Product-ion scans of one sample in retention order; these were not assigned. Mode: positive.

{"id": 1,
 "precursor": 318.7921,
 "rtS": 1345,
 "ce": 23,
 "msms": [[83.0526, 732], [130.0322, 999], [152.8836, 840], [242.2769, 849]]}

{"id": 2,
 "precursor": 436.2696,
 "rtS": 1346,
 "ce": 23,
 "msms": [[72.9789, 516], [88.9349, 528], [160.0387, 550], [175.7915, 568], [228.9673, 999], [239.8254, 595]]}

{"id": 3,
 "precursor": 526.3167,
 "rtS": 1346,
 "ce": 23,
 "msms": [[76.0994, 816], [77.4315, 760], [79.4835, 780], [80.2437, 999], [82.7892, 685], [362.1505, 807]]}

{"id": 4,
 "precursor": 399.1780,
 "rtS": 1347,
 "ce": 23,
 "msms": [[50.0729, 11], [129.9835, 10], [255.2866, 11], [295.2008, 11], [333.0547, 12], [399.1776, 999]]}

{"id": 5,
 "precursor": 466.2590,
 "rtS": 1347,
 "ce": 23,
 "msms": [[102.8847, 869], [143.9454, 999], [202.9598, 877], [429.6694, 864]]}

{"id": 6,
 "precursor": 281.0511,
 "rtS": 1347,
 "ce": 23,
 "msms": [[88.9785, 274], [135.0796, 266], [216.1635, 263], [228.9652, 366], [259.1017, 280], [281.0508, 999]]}

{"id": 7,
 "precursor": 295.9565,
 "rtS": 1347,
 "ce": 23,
 "msms": [[90.9767, 999], [152.1434, 710], [165.0111, 769], [217.9724, 806]]}

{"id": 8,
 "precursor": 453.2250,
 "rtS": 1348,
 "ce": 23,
 "msms": [[86.0597, 161], [88.9784, 190], [131.9633, 164], [181.1794, 161], [192.2184, 170], [202.0960, 215], [240.7994, 188], [250.7537, 169], [318.7930, 346], [363.7896, 785], [377.8223, 179], [381.8009, 326], [408.7863, 763], [453.2234, 999]]}

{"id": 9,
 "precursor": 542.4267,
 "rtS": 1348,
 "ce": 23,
 "msms": [[172.9144, 511], [202.0896, 999], [221.1553, 559], [237.1474, 480], [279.2429, 566], [311.9442, 520], [338.7318, 480], [423.7764, 580], [529.2638, 579]]}

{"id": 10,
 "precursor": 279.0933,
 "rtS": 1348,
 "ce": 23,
 "msms": [[59.9901, 50], [60.0111, 47], [116.1492, 56], [148.8479, 42], [162.0954, 46], [206.7941, 46], [227.8344, 47], [228.9639, 56], [279.0932, 999]]}

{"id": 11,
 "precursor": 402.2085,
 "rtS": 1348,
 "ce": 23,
 "msms": [[54.9309, 473], [199.0478, 501], [202.0894, 999], [228.9697, 659], [250.1639, 510], [250.8129, 523], [260.9423, 647], [393.6964, 515]]}

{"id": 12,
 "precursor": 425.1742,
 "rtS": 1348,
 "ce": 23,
 "msms": [[75.0517, 156], [83.0200, 144], [184.8183, 164], [186.9371, 158], [206.9636, 143], [228.9642, 269], [354.4113, 135], [370.4537, 134], [425.1739, 999]]}

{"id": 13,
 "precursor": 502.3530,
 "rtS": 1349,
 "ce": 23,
 "msms": [[99.0292, 581], [158.0364, 561], [202.0894, 972], [281.0513, 869], [299.0619, 999], [415.0357, 890], [419.9356, 619], [469.2177, 638]]}

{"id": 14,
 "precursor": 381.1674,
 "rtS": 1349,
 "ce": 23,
 "msms": [[52.3488, 34], [63.3207, 34], [63.5719, 35], [120.7370, 38], [133.3508, 34], [143.3273, 36], [151.6360, 37], [154.2661, 36], [204.6945, 31], [228.9652, 40], [381.1672, 999]]}

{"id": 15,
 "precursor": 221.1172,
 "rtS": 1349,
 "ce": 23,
 "msms": [[58.8918, 68], [68.0102, 78], [90.9767, 122], [142.1365, 55], [175.1815, 55], [182.8677, 51], [221.1173, 999]]}

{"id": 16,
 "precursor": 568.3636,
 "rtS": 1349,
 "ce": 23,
 "msms": [[83.9522, 773], [91.5081, 883], [110.8008, 837], [114.9105, 887], [154.5204, 930], [166.6996, 919], [420.1664, 999]]}

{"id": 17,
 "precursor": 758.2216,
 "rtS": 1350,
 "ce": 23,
 "msms": [[149.0448, 130], [167.0557, 80], [221.0846, 173], [225.0430, 131], [239.0952, 180], [281.0509, 427], [295.1030, 94], [299.0616, 999], [341.0180, 92], [355.0694, 496], [359.0287, 322], [415.0364, 524], [429.0883, 561], [503.1069, 567]]}

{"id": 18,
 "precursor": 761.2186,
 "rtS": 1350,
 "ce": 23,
 "msms": [[164.9208, 295], [184.0734, 999], [214.8184, 278], [225.0438, 270], [228.9728, 256], [299.0620, 386], [300.0618, 348], [301.0600, 261], [416.0394, 354], [506.1064, 275], [668.3920, 239]]}

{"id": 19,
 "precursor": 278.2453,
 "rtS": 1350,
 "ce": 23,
 "msms": [[56.2420, 447], [57.6174, 418], [93.2525, 407], [115.2230, 400], [209.7234, 502], [217.9853, 414], [228.9666, 999]]}

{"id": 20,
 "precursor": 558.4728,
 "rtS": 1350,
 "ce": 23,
 "msms": [[61.9576, 804], [63.0068, 879], [102.0383, 799], [144.9233, 947], [165.8271, 800], [202.7627, 832], [207.8300, 913], [220.1382, 912], [228.9658, 999], [340.8222, 871], [373.2470, 885], [410.6582, 921], [439.7294, 842]]}

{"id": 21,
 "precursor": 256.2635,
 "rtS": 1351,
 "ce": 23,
 "msms": [[202.0659, 5], [256.2633, 999]]}

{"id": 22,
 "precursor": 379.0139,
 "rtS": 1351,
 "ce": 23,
 "msms": [[61.0681, 795], [66.0422, 803], [228.9674, 999], [356.3329, 825]]}

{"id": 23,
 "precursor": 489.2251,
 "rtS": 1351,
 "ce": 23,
 "msms": [[57.4907, 32], [66.5366, 33], [71.2991, 30], [72.4559, 33], [85.4868, 32], [211.6293, 38], [249.5729, 30], [396.4951, 37], [401.1996, 35], [426.0537, 39], [489.2250, 999]]}

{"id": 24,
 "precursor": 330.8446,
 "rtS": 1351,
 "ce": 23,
 "msms": [[116.8646, 939], [152.2014, 904], [220.0716, 893], [268.1774, 944], [311.9505, 958], [318.0636, 999]]}

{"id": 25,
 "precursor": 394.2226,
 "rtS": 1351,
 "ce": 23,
 "msms": [[50.9338, 999], [74.0758, 868], [128.8804, 758], [139.9532, 841], [228.9707, 978], [291.3612, 864], [308.7725, 959], [382.0458, 944]]}

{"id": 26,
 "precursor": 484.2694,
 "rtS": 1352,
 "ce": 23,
 "msms": [[121.9023, 183], [148.1047, 199], [208.0177, 193], [228.9707, 280], [408.9700, 211], [420.2712, 193], [484.2747, 999]]}

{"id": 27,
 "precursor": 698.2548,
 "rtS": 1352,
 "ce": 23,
 "msms": [[86.9297, 750], [112.0548, 768], [144.8168, 731], [248.1683, 755], [255.2206, 734], [426.3319, 734], [447.1124, 999], [458.1302, 734]]}

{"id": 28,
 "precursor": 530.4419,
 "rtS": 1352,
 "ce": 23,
 "msms": [[73.9167, 864], [79.9685, 804], [87.9734, 827], [103.1242, 787], [112.8853, 820], [117.9602, 889], [129.1570, 999], [216.0334, 805], [244.2148, 829], [292.8519, 875], [465.0647, 836], [508.4542, 850], [516.6232, 891]]}

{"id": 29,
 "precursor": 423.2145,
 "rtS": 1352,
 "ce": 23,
 "msms": [[62.9939, 44], [79.0244, 43], [94.8595, 48], [181.1741, 48], [228.9638, 48], [360.8379, 43], [423.2139, 999]]}

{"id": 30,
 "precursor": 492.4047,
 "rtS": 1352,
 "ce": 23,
 "msms": [[60.9120, 809], [65.9919, 768], [72.0056, 748], [312.7509, 999], [356.3427, 923], [408.3029, 964]]}

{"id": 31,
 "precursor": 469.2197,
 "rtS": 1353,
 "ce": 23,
 "msms": [[116.0945, 254], [159.8161, 211], [213.0307, 207], [218.0030, 226], [420.6866, 186], [469.2197, 999]]}

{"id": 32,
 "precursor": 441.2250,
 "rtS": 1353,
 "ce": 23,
 "msms": [[174.1875, 22], [185.0644, 23], [228.9642, 27], [320.2812, 22], [337.8875, 24], [343.4180, 24], [398.9315, 23], [441.2242, 999]]}

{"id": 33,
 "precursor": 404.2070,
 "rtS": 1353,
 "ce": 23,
 "msms": [[51.9574, 241], [73.0828, 235], [108.8624, 208], [228.9694, 304], [240.0614, 213], [269.7212, 219], [278.0491, 244], [314.7979, 264], [332.8086, 999], [378.1170, 226]]}

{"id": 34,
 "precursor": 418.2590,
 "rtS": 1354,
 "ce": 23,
 "msms": [[54.0510, 695], [87.9473, 779], [122.1013, 813], [146.1445, 893], [202.7722, 897], [290.3218, 999]]}

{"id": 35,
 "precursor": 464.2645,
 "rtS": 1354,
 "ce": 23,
 "msms": [[95.0889, 561], [202.0893, 999], [203.1732, 579], [286.8809, 607]]}

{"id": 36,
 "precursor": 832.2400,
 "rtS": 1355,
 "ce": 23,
 "msms": [[198.0712, 98], [221.0851, 135], [239.0954, 203], [247.9240, 95], [281.0513, 142], [299.0627, 280], [355.0703, 999], [359.4187, 101], [378.2690, 103], [415.0369, 128], [429.0887, 216], [433.9847, 100], [453.2285, 109], [503.1074, 103]]}

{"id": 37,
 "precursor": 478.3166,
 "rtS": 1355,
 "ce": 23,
 "msms": [[53.9034, 550], [83.0027, 548], [87.0520, 509], [103.9232, 546], [161.0696, 483], [172.1987, 508], [202.0895, 999], [225.1380, 480], [228.9679, 568], [350.2975, 465]]}

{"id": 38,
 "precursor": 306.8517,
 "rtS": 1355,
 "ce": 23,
 "msms": [[86.1171, 73], [162.0219, 80], [164.9206, 911], [306.8518, 999]]}

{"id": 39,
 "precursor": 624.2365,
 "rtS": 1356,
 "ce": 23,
 "msms": [[102.8761, 537], [119.9651, 508], [153.9186, 531], [169.2208, 463], [201.8385, 570], [202.0894, 999], [228.9684, 799], [233.1239, 482], [292.1561, 454], [517.3939, 466], [535.3570, 480]]}

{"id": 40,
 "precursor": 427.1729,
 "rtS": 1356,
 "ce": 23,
 "msms": [[66.8931, 159], [75.0171, 150], [132.1343, 130], [202.0893, 279], [211.8226, 157], [307.0430, 152], [356.1361, 145], [370.7550, 179], [394.1660, 146], [427.1727, 999]]}

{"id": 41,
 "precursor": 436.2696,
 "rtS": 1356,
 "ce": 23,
 "msms": [[78.0144, 832], [88.9781, 839], [109.9598, 765], [228.9618, 999], [242.0433, 835], [263.8145, 829], [284.8885, 854], [337.7357, 799], [407.4394, 841], [408.2603, 818]]}

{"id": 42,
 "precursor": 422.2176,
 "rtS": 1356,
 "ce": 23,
 "msms": [[53.5360, 392], [54.7888, 431], [56.2865, 371], [84.4676, 348], [199.5015, 373], [228.9664, 999]]}

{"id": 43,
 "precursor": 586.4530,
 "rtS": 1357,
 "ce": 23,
 "msms": [[68.1490, 813], [70.3963, 766], [127.7979, 739], [133.0861, 793], [189.6099, 925], [201.3501, 815], [260.9471, 808], [303.5160, 799], [384.5722, 760], [409.0938, 999]]}

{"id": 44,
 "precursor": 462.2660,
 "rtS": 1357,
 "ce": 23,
 "msms": [[53.4419, 808], [55.6483, 869], [57.4775, 897], [60.0382, 806], [69.3805, 997], [93.6987, 949], [109.3106, 851], [117.6995, 910], [125.3770, 900], [256.3542, 869], [277.1586, 849], [301.4398, 976], [312.6490, 839], [345.2700, 999]]}

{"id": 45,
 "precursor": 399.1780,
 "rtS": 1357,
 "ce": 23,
 "msms": [[50.0394, 11], [54.3103, 13], [63.3205, 12], [63.3278, 11], [67.4646, 12], [78.8331, 11], [128.3370, 13], [228.9683, 16], [255.6894, 12], [399.1777, 999]]}

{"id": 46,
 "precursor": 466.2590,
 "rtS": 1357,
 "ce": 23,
 "msms": [[55.6405, 861], [59.3886, 792], [75.4620, 999], [78.4606, 779], [86.8189, 752], [135.7678, 887], [174.9593, 822]]}

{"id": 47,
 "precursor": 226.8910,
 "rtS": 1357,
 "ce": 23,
 "msms": [[65.9552, 899], [226.8915, 999]]}

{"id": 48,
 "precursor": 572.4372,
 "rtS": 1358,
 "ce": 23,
 "msms": [[89.0599, 214], [150.9691, 186], [160.0664, 144], [202.0777, 999], [203.0819, 196], [478.6859, 185]]}

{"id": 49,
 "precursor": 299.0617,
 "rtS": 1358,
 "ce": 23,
 "msms": [[91.9600, 165], [107.0775, 178], [132.9634, 163], [146.8522, 166], [181.2280, 193], [202.0778, 999], [203.0815, 299], [225.1274, 537], [244.0669, 200], [272.7220, 189]]}

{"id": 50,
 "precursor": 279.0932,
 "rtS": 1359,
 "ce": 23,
 "msms": [[59.9896, 51], [102.9232, 43], [113.0311, 43], [118.8527, 46], [202.0777, 316], [228.9683, 64], [279.0930, 999]]}

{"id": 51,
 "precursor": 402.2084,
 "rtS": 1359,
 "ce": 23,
 "msms": [[72.0578, 148], [185.9931, 154], [202.0780, 999], [203.0806, 277], [228.9675, 239], [312.6629, 172], [387.8496, 176]]}

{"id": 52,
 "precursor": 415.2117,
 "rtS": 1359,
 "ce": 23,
 "msms": [[70.0338, 156], [83.8885, 145], [93.0674, 137], [119.0855, 278], [202.0779, 999], [219.9162, 183], [258.0785, 149], [262.1715, 163]]}

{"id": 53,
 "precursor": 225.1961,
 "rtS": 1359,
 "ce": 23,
 "msms": [[202.0774, 548], [217.2163, 87], [225.1961, 999]]}

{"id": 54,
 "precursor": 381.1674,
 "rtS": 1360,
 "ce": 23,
 "msms": [[185.2039, 30], [202.0776, 224], [226.1758, 35], [228.9621, 56], [381.1672, 999]]}

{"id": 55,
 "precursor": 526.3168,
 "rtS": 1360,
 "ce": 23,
 "msms": [[83.8871, 188], [132.1463, 207], [202.0781, 999], [228.9653, 548], [383.9667, 179]]}

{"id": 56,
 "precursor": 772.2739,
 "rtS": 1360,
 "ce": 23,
 "msms": [[121.8468, 250], [202.0781, 999], [203.0813, 303], [262.2249, 239], [343.1309, 226], [541.3240, 233]]}

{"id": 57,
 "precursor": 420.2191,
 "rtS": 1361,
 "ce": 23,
 "msms": [[54.5904, 855], [56.0256, 939], [56.1913, 831], [56.2475, 917], [73.2207, 986], [96.2572, 882], [219.7970, 873], [264.0105, 999], [318.6043, 854]]}

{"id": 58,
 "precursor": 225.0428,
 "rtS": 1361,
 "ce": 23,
 "msms": [[224.9780, 123], [225.0432, 408], [225.1259, 147], [225.1959, 999]]}

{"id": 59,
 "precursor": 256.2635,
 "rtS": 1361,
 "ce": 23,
 "msms": [[256.1844, 9], [256.2633, 999]]}

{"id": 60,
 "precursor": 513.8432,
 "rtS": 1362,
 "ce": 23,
 "msms": [[65.8084, 515], [103.2853, 510], [109.2117, 503], [225.6205, 574], [228.9650, 999], [251.9814, 595], [459.9512, 603]]}

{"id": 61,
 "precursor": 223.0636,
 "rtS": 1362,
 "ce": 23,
 "msms": [[55.0145, 230], [98.0813, 231], [207.0335, 275], [223.0635, 999]]}

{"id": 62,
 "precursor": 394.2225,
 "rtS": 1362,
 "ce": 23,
 "msms": [[60.0178, 452], [156.8842, 548], [202.0893, 999], [228.9657, 705], [348.7208, 451]]}

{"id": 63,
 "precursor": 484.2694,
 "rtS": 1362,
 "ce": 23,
 "msms": [[66.0715, 257], [141.8379, 264], [220.9554, 270], [228.9713, 568], [437.9045, 299], [439.2143, 269], [448.8612, 282], [484.2763, 999]]}

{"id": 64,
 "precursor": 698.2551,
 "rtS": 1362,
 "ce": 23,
 "msms": [[77.1066, 576], [128.0821, 592], [295.1041, 999], [333.2551, 835], [562.1989, 743]]}

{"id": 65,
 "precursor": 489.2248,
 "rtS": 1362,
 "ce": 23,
 "msms": [[112.0611, 47], [228.9719, 53], [461.5216, 36], [473.5263, 42], [489.2260, 999]]}

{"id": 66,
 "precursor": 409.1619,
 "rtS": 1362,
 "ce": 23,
 "msms": [[111.0237, 281], [121.1301, 265], [124.8674, 249], [186.1230, 254], [194.1950, 291], [222.8210, 293], [226.0409, 286], [228.9700, 284], [267.9665, 260], [318.7939, 342], [386.9926, 263], [409.1625, 999]]}

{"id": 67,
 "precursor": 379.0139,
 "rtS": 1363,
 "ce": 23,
 "msms": [[186.0128, 967], [286.8961, 857], [312.7569, 889], [349.4008, 999]]}

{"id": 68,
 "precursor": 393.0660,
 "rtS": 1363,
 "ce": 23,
 "msms": [[127.1335, 999], [224.1198, 888], [225.0142, 777], [228.9637, 858], [300.2824, 949], [357.0281, 912]]}

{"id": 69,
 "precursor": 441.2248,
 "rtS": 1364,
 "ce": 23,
 "msms": [[78.9571, 27], [81.9233, 27], [114.1222, 27], [210.9714, 29], [228.9684, 35], [284.9911, 26], [441.2245, 999]]}

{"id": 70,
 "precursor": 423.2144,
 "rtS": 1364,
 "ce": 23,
 "msms": [[202.0895, 93], [228.9639, 158], [296.2648, 53], [321.0380, 56], [397.1979, 60], [423.2136, 999]]}

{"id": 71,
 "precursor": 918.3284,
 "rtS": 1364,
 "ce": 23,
 "msms": [[224.0741, 796], [228.9669, 999], [302.9265, 782], [374.0438, 759]]}

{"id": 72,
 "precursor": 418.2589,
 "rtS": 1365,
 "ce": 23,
 "msms": [[60.0792, 688], [228.9593, 923], [228.9734, 999], [244.0573, 864], [269.3058, 785], [361.0766, 802]]}

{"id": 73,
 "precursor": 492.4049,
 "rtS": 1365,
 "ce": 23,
 "msms": [[92.0857, 769], [131.1469, 778], [186.0249, 802], [284.9831, 999], [326.7644, 872]]}

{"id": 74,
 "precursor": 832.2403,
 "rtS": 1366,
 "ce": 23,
 "msms": [[221.0848, 204], [236.0118, 85], [239.0954, 171], [281.0504, 172], [299.0622, 406], [334.3953, 98], [355.0698, 999], [359.0299, 95], [415.0378, 163], [429.0885, 92], [503.1128, 120], [547.4875, 91], [818.1641, 100]]}

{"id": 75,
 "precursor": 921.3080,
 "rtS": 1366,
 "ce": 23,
 "msms": [[177.1126, 761], [202.0894, 999], [225.1769, 837], [319.0744, 872], [347.0947, 825], [368.3984, 769], [511.8264, 886], [795.1531, 850], [841.2900, 867]]}

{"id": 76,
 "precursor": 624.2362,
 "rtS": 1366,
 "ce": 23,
 "msms": [[73.0464, 621], [130.0157, 822], [158.1983, 724], [228.9700, 999], [324.0030, 674], [329.2421, 717], [331.2670, 706], [388.9811, 787], [493.1937, 743], [548.8718, 774], [596.5101, 831]]}

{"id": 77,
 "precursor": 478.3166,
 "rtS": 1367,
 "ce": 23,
 "msms": [[70.0674, 735], [80.9478, 788], [91.0630, 837], [164.9208, 770], [176.7925, 999], [177.8155, 722], [193.9772, 813], [296.6936, 770], [350.3168, 754], [377.7012, 877]]}

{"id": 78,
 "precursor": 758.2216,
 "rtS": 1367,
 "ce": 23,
 "msms": [[149.0448, 98], [221.0848, 217], [228.9694, 63], [239.0949, 191], [281.0512, 405], [299.0616, 999], [341.0189, 143], [344.9763, 54], [355.0700, 396], [359.0292, 287], [415.0362, 350], [429.0888, 441], [503.1071, 566], [710.1125, 61]]}

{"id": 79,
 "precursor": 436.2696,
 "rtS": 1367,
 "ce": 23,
 "msms": [[67.0405, 657], [72.0056, 762], [142.1113, 742], [142.1672, 682], [187.0338, 999], [272.1799, 772]]}

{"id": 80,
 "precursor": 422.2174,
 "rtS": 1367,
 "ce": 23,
 "msms": [[69.0576, 373], [88.9781, 442], [88.9904, 348], [202.0894, 615], [215.0745, 390], [228.9603, 999], [332.0168, 479], [418.7246, 442]]}

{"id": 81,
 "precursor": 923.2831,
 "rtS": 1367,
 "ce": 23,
 "msms": [[174.0340, 65], [202.0891, 85], [228.9696, 80], [386.1336, 63], [415.9509, 58], [477.9047, 63], [614.0586, 59], [749.1412, 63], [776.3782, 68], [819.5847, 62], [904.7159, 59], [923.2827, 999]]}

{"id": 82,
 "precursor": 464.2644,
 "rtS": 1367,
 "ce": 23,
 "msms": [[146.0615, 822], [148.0042, 761], [300.3673, 999], [445.1092, 842]]}

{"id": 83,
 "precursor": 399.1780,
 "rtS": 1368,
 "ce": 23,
 "msms": [[51.9601, 16], [66.0799, 15], [155.1552, 14], [187.7984, 15], [222.2491, 15], [282.2495, 16], [318.6735, 16], [328.8411, 15], [399.1777, 999]]}

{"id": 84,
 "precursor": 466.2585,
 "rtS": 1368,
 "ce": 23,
 "msms": [[100.0115, 409], [132.9595, 407], [202.0659, 999], [228.9706, 478], [248.7383, 465], [272.0421, 519], [395.9965, 530]]}

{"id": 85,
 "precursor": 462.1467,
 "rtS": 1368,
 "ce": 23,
 "msms": [[97.8781, 905], [213.1292, 873], [374.6525, 999], [434.9326, 936], [453.1211, 860]]}

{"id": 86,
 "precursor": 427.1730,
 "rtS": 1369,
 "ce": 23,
 "msms": [[58.4822, 129], [104.6665, 136], [108.7745, 122], [145.4175, 139], [228.9672, 168], [335.1448, 148], [427.1721, 999]]}

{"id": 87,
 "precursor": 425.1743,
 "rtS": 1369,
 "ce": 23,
 "msms": [[50.9054, 202], [71.0529, 189], [88.0900, 183], [123.9486, 192], [128.1534, 186], [202.0893, 420], [355.2174, 198], [425.1758, 999]]}

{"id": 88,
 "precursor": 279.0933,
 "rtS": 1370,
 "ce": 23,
 "msms": [[77.8900, 44], [78.0687, 49], [104.0577, 48], [105.9531, 45], [118.9643, 45], [172.8283, 48], [279.0933, 999]]}

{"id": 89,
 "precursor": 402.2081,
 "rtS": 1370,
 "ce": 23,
 "msms": [[82.2124, 857], [110.5952, 917], [142.7786, 789], [161.8757, 918], [183.6352, 999], [257.2843, 984], [281.3667, 971]]}

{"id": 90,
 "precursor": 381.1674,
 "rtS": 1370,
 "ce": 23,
 "msms": [[58.9462, 39], [62.9214, 49], [69.9755, 43], [122.0095, 45], [175.1053, 43], [175.9933, 39], [202.0894, 85], [381.1673, 999]]}

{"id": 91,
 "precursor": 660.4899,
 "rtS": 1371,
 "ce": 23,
 "msms": [[81.1093, 795], [86.9162, 818], [87.8721, 826], [123.0797, 891], [133.9317, 805], [164.9206, 906], [174.0805, 838], [205.7735, 817], [212.0857, 859], [226.8676, 869], [256.9933, 999], [355.7883, 862], [594.9042, 838]]}

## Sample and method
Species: Homo sapiens
Instrument: Thermo Orbitrap Exploris 240
Material: cultured fibroblast cells
Time: 24 hours post infection
Strain: HFF-hTERT fibroblasts
Treatment: HCMV infection (TB40/E-GFP)
Sample: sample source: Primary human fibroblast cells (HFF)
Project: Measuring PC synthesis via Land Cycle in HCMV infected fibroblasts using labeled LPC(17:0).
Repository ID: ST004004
